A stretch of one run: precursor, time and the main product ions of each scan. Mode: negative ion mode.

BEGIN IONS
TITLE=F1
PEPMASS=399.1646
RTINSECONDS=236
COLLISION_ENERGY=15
85.0301 12
96.9584 11
99.0083 12
131.0351 8
180.9985 10
189.0125 9
193.0346 16
223.0923 11
223.0990 12
399.1664 100
END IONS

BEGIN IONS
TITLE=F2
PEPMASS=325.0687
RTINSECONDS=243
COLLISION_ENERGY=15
52.9970 9
93.0344 46
101.8648 9
151.0391 22
203.1076 6
246.1135 50
247.1188 7
248.1292 100
249.1321 17
281.0779 6
END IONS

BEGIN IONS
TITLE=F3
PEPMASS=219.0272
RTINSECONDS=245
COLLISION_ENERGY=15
107.0514 72
117.0355 72
119.0428 94
137.0593 66
167.8624 100
204.0126 47
206.0740 62
END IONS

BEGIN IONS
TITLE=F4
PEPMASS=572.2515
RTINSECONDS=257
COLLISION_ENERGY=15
96.9601 10
301.0724 7
315.0866 5
316.0917 7
331.1130 7
435.1278 5
507.1470 8
529.1299 7
530.1361 4
572.2508 100
END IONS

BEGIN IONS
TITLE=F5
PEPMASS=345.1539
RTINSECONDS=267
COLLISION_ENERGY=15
113.0261 18
164.9155 22
169.0877 20
216.8739 17
226.1547 23
237.0010 18
268.0752 25
320.3166 16
333.7123 21
345.1511 100
END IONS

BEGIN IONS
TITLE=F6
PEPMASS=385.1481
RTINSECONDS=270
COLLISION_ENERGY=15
96.9587 46
161.0637 30
169.1238 100
175.0238 12
209.1116 15
213.1128 17
214.0224 15
271.2939 17
288.1249 18
343.0785 13
END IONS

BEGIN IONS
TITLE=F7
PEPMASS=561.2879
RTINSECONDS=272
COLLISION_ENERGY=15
109.0407 3
127.0512 14
145.0619 23
207.1501 16
251.1390 10
269.1500 100
270.1531 12
561.2896 15
END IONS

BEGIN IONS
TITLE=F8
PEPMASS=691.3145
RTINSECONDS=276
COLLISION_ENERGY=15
345.1540 100
346.1576 14
347.1599 2
END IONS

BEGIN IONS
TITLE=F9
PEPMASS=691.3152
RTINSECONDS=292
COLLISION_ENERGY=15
345.1546 100
346.1583 16
347.1598 2
END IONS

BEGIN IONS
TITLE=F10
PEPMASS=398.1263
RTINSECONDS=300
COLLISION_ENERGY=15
147.0453 4
148.0526 8
161.0610 4
189.0912 2
217.0866 11
234.1113 3
318.1701 100
319.1736 18
398.1258 37
END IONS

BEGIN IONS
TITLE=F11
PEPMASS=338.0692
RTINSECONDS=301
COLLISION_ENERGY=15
146.0359 4
159.0451 20
187.0392 3
216.0995 3
216.1055 5
258.1130 100
259.1163 20
338.0701 2
END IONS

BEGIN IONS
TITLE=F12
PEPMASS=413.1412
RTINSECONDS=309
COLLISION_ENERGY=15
85.0291 7
113.0221 4
345.1537 100
346.1573 20
347.1598 5
END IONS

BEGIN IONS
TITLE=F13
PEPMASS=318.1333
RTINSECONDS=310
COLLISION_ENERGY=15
116.9287 24
146.0612 77
156.0845 23
160.0537 59
165.0438 21
169.0387 21
184.0404 100
186.0279 19
213.0291 24
214.0483 28
END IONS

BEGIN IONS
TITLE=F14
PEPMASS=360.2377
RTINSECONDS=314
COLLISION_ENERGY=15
85.0301 25
152.1081 22
192.1464 18
195.9559 22
267.1769 20
277.1833 20
296.0455 23
318.1776 38
337.9628 30
360.2364 100
END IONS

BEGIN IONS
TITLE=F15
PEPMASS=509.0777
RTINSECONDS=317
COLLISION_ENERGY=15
207.0567 26
208.0628 11
251.0424 10
267.0755 100
268.0796 17
289.0565 88
290.0606 38
333.0466 48
334.0495 9
509.0772 16
END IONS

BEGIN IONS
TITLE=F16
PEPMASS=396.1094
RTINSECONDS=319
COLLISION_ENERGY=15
136.0770 8
152.9156 7
168.1014 23
194.1170 10
200.0466 8
214.0605 7
257.0453 11
316.1519 100
317.1468 16
396.1105 67
END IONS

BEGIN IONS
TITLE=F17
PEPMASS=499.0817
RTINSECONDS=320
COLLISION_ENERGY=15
107.0129 13
191.0073 12
285.0375 11
301.0683 76
302.0776 18
308.0266 34
323.0523 100
324.0544 24
444.8256 15
499.0806 53
END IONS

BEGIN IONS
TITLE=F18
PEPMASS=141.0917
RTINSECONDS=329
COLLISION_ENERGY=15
100.9347 100
END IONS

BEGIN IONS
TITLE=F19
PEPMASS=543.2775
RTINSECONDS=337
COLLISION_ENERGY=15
85.0289 1
113.0244 2
337.2378 1
425.2512 1
525.2681 2
543.2778 100
END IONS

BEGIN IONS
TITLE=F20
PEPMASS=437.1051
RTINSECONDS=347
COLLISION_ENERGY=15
85.0303 83
117.0338 53
162.0255 53
177.0938 54
178.0647 100
219.1357 76
243.0337 54
263.1248 74
374.7966 56
397.4735 64
END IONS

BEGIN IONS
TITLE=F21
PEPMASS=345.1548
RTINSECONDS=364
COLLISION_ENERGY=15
125.9955 73
129.0331 59
135.0461 100
139.0028 91
147.0816 88
149.0607 82
164.9993 84
182.9940 79
199.1316 75
201.0505 66
END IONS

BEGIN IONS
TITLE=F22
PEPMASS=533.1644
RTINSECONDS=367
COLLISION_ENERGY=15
113.0225 12
225.0954 7
359.1485 7
360.1828 100
361.1810 7
383.1472 9
383.1555 13
403.1021 7
467.1953 6
489.2673 6
END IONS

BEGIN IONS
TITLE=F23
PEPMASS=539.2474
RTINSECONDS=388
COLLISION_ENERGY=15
113.0245 5
247.1334 4
299.1621 5
313.1494 3
315.1943 3
333.2037 6
362.1934 4
364.2131 13
481.2386 5
539.2466 100
END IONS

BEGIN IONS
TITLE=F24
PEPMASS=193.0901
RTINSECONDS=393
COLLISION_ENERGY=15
66.4983 22
79.9563 16
85.5774 14
87.2746 17
102.4668 13
112.7557 16
116.8152 33
159.8913 17
193.0883 100
END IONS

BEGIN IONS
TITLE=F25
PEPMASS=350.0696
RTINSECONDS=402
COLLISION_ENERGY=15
145.0297 5
146.0368 4
159.0452 29
160.0500 4
187.0399 11
188.0463 4
270.1131 100
271.1165 16
272.1282 12
350.0700 3
END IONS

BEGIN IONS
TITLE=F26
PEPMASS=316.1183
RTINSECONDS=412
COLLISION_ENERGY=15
102.0545 61
127.0524 64
143.0520 50
146.0483 57
197.0629 41
211.1666 100
216.0668 41
244.1083 53
257.0849 96
257.1765 52
END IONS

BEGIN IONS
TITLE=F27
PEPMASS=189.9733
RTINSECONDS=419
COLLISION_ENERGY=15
78.9730 4
79.9818 3
126.0117 70
126.9944 5
127.0159 9
128.0084 29
128.9935 2
129.0134 3
173.1001 2
189.9731 100
END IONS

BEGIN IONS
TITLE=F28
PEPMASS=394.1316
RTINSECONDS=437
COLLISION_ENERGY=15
102.9318 47
137.0969 52
193.8018 51
288.2013 64
295.1573 47
299.1529 56
328.1544 89
331.1904 100
349.1978 57
349.2754 42
END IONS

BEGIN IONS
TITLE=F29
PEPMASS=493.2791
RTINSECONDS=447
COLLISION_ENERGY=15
85.0292 3
99.0074 2
113.0243 7
317.2110 25
318.2108 2
318.2177 2
319.2239 2
319.2327 1
375.2470 2
493.2787 100
END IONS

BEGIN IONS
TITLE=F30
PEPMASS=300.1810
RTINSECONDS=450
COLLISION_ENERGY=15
62.0472 48
89.8648 78
171.1383 70
181.1611 49
186.1064 100
195.0597 57
218.9756 76
263.1644 59
265.1765 49
285.8358 51
END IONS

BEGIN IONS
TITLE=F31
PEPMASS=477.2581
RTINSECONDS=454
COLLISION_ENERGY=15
165.1264 13
183.1364 14
183.1409 18
223.1740 25
227.1283 100
228.1315 31
395.2054 21
432.3109 15
437.2327 15
477.2606 22
END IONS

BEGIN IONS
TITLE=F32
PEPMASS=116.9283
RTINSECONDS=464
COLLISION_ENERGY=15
70.3222 8
79.5368 10
99.9257 100
100.9260 7
116.9277 30
END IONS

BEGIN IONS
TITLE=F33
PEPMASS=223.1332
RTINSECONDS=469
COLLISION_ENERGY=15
161.0361 100
END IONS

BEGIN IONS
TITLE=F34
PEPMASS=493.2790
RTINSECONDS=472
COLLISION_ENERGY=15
75.0078 2
85.0313 2
113.0245 1
315.2347 1
329.2475 1
457.7625 1
475.2610 1
475.2708 1
476.2738 1
493.2795 100
END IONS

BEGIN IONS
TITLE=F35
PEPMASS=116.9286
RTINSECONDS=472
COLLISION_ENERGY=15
99.9252 100
100.1303 21
101.9226 10
102.9338 17
116.9304 45
END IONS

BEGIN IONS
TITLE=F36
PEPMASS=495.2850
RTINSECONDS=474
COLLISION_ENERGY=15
95.0160 58
210.8726 100
273.1728 56
281.0696 69
330.0637 56
341.1700 98
428.7666 54
431.2011 54
453.1593 77
458.3011 48
END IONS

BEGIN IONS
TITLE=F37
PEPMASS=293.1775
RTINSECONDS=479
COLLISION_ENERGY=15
97.9584 14
136.0902 28
158.8670 15
177.0917 58
193.1610 100
194.7905 16
206.0105 16
232.8267 40
234.8454 22
293.1754 56
END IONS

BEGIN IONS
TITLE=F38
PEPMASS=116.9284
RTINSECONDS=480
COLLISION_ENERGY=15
55.0606 40
55.9263 12
61.0797 100
99.9258 69
100.0646 22
112.9844 17
116.9285 32
END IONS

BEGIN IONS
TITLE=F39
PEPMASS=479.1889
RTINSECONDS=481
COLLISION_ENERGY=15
85.0266 23
113.0264 26
133.0151 35
213.0916 49
411.2087 22
411.2255 35
411.2382 100
412.2390 38
416.3300 28
421.1580 32
END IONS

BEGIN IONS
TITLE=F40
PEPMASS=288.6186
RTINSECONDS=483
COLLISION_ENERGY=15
51.9715 30
96.9629 52
102.9377 47
130.8463 34
156.0860 31
174.0742 30
211.0400 53
212.0437 100
231.0683 36
258.1383 32
END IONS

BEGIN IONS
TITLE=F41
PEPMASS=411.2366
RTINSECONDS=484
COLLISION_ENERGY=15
96.9589 20
113.0257 20
138.9091 16
140.9111 20
250.1899 13
288.8230 15
310.7817 18
315.2333 15
357.1079 14
411.2342 100
END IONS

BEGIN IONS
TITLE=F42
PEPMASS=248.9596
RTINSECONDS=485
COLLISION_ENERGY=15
99.9271 68
116.9245 26
116.9295 100
128.0366 39
143.1627 45
186.8736 80
241.0865 29
END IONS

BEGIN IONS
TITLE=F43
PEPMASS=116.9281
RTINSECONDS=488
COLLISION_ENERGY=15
56.0263 8
59.9716 8
93.0130 7
99.9250 100
100.9256 9
116.9243 32
END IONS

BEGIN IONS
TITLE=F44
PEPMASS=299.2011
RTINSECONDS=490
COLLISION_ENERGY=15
58.9441 25
113.9413 24
211.8421 100
211.8914 73
212.0105 38
212.1255 26
212.1843 77
212.2464 30
212.9828 31
234.0721 18
END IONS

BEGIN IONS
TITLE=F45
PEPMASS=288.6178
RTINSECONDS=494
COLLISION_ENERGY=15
81.0331 54
124.0069 76
133.0670 46
147.8900 41
177.0861 73
190.0577 65
216.0355 89
259.0969 100
END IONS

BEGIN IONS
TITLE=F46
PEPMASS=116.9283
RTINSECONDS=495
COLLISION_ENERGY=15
78.0376 24
99.9258 100
100.9261 15
116.9270 18
END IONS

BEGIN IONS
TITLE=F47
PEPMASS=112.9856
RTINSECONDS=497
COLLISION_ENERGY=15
57.9619 25
98.1308 47
99.9266 100
END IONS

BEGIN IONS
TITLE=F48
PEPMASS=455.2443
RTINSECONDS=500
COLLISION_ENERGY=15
96.9598 8
178.9200 2
252.8384 2
271.0626 1
274.7849 2
304.3745 2
315.2470 1
350.0275 2
389.2534 2
455.2429 100
END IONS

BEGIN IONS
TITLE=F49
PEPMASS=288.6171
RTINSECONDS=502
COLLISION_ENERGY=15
96.9605 100
100.9312 67
106.9824 41
116.9311 56
140.9648 40
178.0445 56
224.1039 47
249.8312 65
END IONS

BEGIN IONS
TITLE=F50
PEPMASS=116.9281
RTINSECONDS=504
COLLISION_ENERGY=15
99.9260 100
100.9224 7
100.9279 10
116.9284 39
END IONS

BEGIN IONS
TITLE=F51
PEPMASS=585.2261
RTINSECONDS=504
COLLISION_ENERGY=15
125.0960 8
230.8985 9
325.1826 10
390.9610 15
394.8351 10
449.2516 100
450.2462 19
464.2791 9
517.2394 53
519.2518 13
END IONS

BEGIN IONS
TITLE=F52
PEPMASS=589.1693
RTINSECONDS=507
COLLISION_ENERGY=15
101.0499 65
112.9875 100
116.9309 91
179.0698 89
248.9578 52
257.1488 43
260.0223 45
411.7979 43
451.2704 45
523.3007 61
END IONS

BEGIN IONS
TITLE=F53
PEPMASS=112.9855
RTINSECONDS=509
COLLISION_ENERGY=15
81.9969 32
97.9299 43
99.9256 100
END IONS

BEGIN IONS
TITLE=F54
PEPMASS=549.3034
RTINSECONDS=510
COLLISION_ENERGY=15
112.9842 67
177.0425 41
208.8221 30
209.0341 89
266.1073 41
274.8841 78
329.2827 100
369.7974 41
378.8090 30
481.2421 35
END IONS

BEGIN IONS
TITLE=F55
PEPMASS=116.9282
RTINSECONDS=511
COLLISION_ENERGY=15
58.0746 16
59.8995 10
60.0505 17
75.0173 16
95.9209 26
99.1253 15
99.9243 100
100.9228 7
100.9262 19
116.9277 12
END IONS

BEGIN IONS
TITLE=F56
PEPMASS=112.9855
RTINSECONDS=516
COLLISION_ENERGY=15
52.0117 44
87.0948 73
99.9241 67
99.9277 100
103.0038 35
107.1466 42
END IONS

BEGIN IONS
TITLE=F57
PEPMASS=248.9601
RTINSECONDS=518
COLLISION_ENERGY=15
136.0408 24
177.6148 54
184.0038 100
END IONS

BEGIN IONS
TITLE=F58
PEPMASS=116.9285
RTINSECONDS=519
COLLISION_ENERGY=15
58.9660 21
60.9875 10
81.0500 19
99.9253 100
100.0228 25
100.9262 42
101.9257 26
104.0854 15
END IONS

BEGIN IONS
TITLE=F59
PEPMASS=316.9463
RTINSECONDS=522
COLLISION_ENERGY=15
90.9060 71
101.0062 27
116.9292 100
134.9539 29
187.1061 30
198.1071 49
271.2316 43
END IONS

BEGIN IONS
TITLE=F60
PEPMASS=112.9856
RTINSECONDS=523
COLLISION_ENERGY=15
60.6668 56
65.5278 40
73.6970 81
75.6500 58
83.1826 79
83.9290 41
93.0719 72
98.0250 81
99.4373 100
100.4979 40
END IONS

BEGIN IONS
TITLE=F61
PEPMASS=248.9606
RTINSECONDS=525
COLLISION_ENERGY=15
99.9223 38
114.9910 58
144.0320 42
165.0415 67
166.1377 78
220.1149 100
END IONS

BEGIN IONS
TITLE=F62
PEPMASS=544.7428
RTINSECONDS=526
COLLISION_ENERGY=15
102.9510 100
163.9072 83
206.8969 72
248.9622 56
301.9274 58
303.2317 61
317.9161 44
339.7619 53
406.7573 67
498.7854 58
END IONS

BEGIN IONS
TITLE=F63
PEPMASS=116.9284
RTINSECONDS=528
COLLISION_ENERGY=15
86.0315 18
92.9727 10
96.0885 9
99.9254 100
109.9743 47
116.9288 39
END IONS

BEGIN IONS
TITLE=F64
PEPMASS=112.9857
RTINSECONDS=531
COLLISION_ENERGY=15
61.0592 68
63.0239 49
74.0502 54
97.9310 38
99.9264 100
END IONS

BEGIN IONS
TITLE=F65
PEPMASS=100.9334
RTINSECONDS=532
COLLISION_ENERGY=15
51.2098 100
81.8364 28
END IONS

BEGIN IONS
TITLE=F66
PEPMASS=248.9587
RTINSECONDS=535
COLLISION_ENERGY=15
54.4704 89
160.9970 74
174.2084 100
200.3516 40
END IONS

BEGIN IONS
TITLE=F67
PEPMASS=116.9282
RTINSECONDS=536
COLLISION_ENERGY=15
70.0520 18
83.0620 35
98.1083 41
99.9266 100
99.9346 14
102.9687 27
113.1130 14
116.9314 16
END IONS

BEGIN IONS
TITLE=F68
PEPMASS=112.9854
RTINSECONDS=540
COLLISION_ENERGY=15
60.3138 16
83.0719 28
99.9245 100
END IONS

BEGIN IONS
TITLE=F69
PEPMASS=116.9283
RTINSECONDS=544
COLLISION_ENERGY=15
50.9896 25
55.9340 19
60.9523 19
62.0386 31
65.8860 22
86.8786 29
97.9709 21
99.0450 29
99.9259 100
116.9291 32
END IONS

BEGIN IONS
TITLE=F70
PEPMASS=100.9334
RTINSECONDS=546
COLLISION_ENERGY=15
85.9276 100
END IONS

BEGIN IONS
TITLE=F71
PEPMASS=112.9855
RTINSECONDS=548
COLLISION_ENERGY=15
60.9984 33
67.9913 43
74.0430 37
84.9799 57
96.0309 76
99.9268 100
END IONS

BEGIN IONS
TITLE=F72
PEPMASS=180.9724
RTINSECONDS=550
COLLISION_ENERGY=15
158.0448 100
END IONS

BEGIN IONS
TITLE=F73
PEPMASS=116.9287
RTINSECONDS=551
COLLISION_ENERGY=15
73.9871 7
75.0263 7
89.9313 11
90.0221 11
99.9252 100
100.9285 33
107.8823 9
111.0388 7
113.0181 15
116.9316 12
END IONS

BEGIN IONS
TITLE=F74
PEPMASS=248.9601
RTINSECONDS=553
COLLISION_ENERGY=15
116.9251 100
121.9445 40
159.8925 57
165.9841 65
202.8931 40
END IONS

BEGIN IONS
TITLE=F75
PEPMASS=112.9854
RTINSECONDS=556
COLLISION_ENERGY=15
57.0738 45
86.0320 82
87.0900 29
96.8963 39
99.9273 100
101.0196 47
109.1462 51
END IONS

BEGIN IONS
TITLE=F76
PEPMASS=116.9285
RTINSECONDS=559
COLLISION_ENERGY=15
83.9329 18
96.8704 51
99.9259 100
101.9249 18
103.0310 21
104.1284 23
114.0349 64
114.8672 18
114.9918 19
116.9272 29
END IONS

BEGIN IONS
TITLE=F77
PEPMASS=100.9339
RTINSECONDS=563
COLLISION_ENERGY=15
68.9324 100
83.8833 48
END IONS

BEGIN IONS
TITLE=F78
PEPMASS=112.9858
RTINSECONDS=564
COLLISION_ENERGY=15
58.9799 10
91.0914 9
97.9320 10
99.9255 100
END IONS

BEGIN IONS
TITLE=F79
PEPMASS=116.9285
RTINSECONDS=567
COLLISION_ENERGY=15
59.9939 4
80.0709 8
83.8870 7
92.0406 3
99.9253 100
100.9251 7
101.9230 18
106.0370 5
116.9296 13
END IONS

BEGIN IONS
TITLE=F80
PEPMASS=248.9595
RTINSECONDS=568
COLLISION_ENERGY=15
98.0618 29
104.9617 43
143.1062 32
173.9362 25
198.0661 52
220.0892 100
END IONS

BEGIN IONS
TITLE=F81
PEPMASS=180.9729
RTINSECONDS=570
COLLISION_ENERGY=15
69.8859 35
138.0201 100
142.0427 33
159.5574 30
END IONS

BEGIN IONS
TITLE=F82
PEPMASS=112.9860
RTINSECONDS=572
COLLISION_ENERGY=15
59.0602 39
83.0981 29
91.9963 16
99.9251 100
END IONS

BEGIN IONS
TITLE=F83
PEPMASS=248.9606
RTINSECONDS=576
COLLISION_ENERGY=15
112.9861 79
136.0201 100
159.8954 89
235.1213 100
END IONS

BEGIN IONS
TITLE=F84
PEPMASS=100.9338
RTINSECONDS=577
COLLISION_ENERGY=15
99.9217 39
99.9274 30
100.9271 42
100.9349 100
END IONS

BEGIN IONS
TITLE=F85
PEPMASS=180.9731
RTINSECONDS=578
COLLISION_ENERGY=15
89.0975 52
115.9203 40
136.4156 100
END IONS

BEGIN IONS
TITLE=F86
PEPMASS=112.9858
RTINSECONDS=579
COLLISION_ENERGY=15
77.0572 15
80.0867 28
87.0802 28
99.9274 100
99.9488 49
100.1171 17
110.1243 16
111.1333 28
END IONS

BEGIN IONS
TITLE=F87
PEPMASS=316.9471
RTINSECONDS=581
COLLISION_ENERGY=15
99.9259 100
112.9825 36
112.9865 46
116.9246 24
116.9291 17
135.0136 31
184.1076 58
199.8471 26
230.8425 24
298.2316 24
END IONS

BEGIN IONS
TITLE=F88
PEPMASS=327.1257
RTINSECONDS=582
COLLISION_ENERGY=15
100.9324 27
102.9478 90
116.9269 93
133.0313 42
148.0366 100
197.1923 32
212.9545 30
297.2395 33
299.2585 41
327.1278 28
END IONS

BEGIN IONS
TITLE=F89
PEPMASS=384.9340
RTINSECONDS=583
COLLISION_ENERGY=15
101.9694 65
112.9868 70
137.1744 86
161.9975 65
166.9958 60
178.0184 65
195.0634 100
206.8940 56
226.8738 56
228.8774 81
END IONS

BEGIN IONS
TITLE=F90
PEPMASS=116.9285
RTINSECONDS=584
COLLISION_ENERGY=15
63.9063 5
64.0738 10
68.0863 6
73.9070 11
81.9866 10
99.9268 100
102.1265 6
105.9607 6
112.9507 5
116.9272 49
END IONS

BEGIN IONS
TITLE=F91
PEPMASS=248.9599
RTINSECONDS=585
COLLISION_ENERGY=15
64.9722 88
136.0164 100
142.8745 79
211.8748 70
END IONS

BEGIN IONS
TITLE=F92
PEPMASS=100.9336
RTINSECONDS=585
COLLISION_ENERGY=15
70.6849 88
100.9337 100
END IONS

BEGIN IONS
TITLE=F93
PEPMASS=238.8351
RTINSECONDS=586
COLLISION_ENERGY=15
109.9350 32
115.9210 100
123.0108 62
147.1562 28
148.0537 43
149.0519 59
150.9126 26
163.9045 25
167.0381 39
201.8294 57
END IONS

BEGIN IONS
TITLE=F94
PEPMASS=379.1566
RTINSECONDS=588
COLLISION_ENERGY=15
99.9253 22
116.9283 45
117.9287 19
148.1256 19
178.0515 19
238.8349 22
275.8522 21
335.1661 23
345.1344 23
379.1582 100
END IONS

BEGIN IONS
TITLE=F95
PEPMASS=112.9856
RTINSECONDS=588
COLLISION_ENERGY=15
99.9249 100
END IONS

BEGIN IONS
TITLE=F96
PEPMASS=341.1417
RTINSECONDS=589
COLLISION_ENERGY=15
84.9378 20
102.9472 22
116.9288 100
117.1444 48
138.9077 30
177.8976 29
183.0116 27
279.1454 21
305.1162 20
341.1402 46
END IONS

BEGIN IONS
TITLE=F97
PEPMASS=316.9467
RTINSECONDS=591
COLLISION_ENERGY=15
96.9608 29
112.9857 100
116.9268 32
117.9303 13
154.9461 18
163.9928 24
193.0219 17
END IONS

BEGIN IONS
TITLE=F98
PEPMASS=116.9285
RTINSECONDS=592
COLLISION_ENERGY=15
63.9439 6
74.9660 5
77.1072 18
77.9576 6
84.0497 15
99.9261 100
100.9226 10
104.1216 15
116.9270 5
116.9311 10
END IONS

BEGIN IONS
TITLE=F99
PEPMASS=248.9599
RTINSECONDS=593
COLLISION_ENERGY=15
51.8992 42
106.0665 75
108.0364 78
116.9304 100
181.0453 53
236.1190 47
END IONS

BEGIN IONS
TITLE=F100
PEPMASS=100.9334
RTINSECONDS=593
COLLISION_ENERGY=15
55.2964 16
83.9310 100
END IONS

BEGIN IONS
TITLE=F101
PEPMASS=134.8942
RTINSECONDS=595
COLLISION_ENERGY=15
134.8941 100
END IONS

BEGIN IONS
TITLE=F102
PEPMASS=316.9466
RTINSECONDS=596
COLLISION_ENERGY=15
55.8947 33
99.9238 29
112.9890 100
115.9197 41
116.9271 52
154.8081 35
182.0415 38
202.0529 71
225.2215 27
266.9889 32
END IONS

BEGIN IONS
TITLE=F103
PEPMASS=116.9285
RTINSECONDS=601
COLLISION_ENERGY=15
57.9891 25
60.0910 13
94.0024 23
99.9263 100
100.1299 9
100.9248 41
116.9247 10
116.9287 29
END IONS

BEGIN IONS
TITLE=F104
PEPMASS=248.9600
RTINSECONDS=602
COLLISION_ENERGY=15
99.9245 58
112.9867 100
194.2295 58
END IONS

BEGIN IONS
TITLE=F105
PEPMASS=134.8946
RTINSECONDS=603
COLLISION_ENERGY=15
93.0346 52
99.9230 47
99.9280 100
134.8980 40
END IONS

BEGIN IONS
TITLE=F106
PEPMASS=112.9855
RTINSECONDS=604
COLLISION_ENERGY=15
91.0853 19
91.9373 11
99.9255 100
101.0655 18
END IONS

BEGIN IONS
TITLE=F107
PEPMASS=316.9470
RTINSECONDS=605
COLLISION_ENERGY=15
83.0262 72
126.0321 100
147.9736 63
206.8975 48
251.0753 97
252.8162 45
259.0602 55
END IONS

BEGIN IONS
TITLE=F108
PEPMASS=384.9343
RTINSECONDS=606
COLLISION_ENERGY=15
116.9276 100
123.0205 51
150.1704 29
167.8642 41
184.9450 24
193.0960 39
196.0655 26
216.8535 24
253.0869 32
308.7960 34
END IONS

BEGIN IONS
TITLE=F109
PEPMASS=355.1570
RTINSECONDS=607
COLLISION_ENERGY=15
84.9387 6
99.9262 19
100.9335 12
116.9286 100
117.9291 10
225.2211 6
293.1577 11
311.1678 21
312.1726 4
355.1568 90
END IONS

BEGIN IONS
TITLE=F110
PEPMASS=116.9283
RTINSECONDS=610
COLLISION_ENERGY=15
99.9260 100
99.9303 13
99.9691 25
110.0330 70
116.9309 27
END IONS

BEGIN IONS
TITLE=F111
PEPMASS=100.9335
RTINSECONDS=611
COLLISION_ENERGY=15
99.9238 100
END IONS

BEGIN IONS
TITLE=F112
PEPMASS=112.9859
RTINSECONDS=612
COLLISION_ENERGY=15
51.9031 55
55.0096 74
64.9003 74
68.8814 76
77.9361 48
85.9276 57
99.9271 87
100.0938 100
END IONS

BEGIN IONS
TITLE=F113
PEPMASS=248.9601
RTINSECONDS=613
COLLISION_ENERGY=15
78.0350 47
97.9383 61
145.0328 33
205.1207 31
232.8297 100
END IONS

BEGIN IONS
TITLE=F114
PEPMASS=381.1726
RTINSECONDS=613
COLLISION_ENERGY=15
71.0111 63
99.9258 40
100.9372 34
111.0191 79
112.9866 54
116.9274 100
149.0394 47
178.0498 49
297.2356 47
315.2497 37
END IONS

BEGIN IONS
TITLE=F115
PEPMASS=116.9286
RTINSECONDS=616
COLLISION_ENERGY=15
52.3702 16
99.9257 100
116.9292 34
END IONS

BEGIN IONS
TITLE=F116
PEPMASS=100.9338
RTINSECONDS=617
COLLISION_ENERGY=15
83.9331 79
84.5742 37
100.9336 100
END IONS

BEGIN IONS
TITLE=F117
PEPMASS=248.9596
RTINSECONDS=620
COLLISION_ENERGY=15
65.9948 78
77.9624 74
78.8898 57
88.9324 85
112.9875 100
124.1263 61
140.8545 67
161.8359 70
188.1489 74
231.9906 61
END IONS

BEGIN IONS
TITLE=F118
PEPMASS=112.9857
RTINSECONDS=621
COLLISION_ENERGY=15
100.0178 100
END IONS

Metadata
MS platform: Waters SYNAPT G2-S
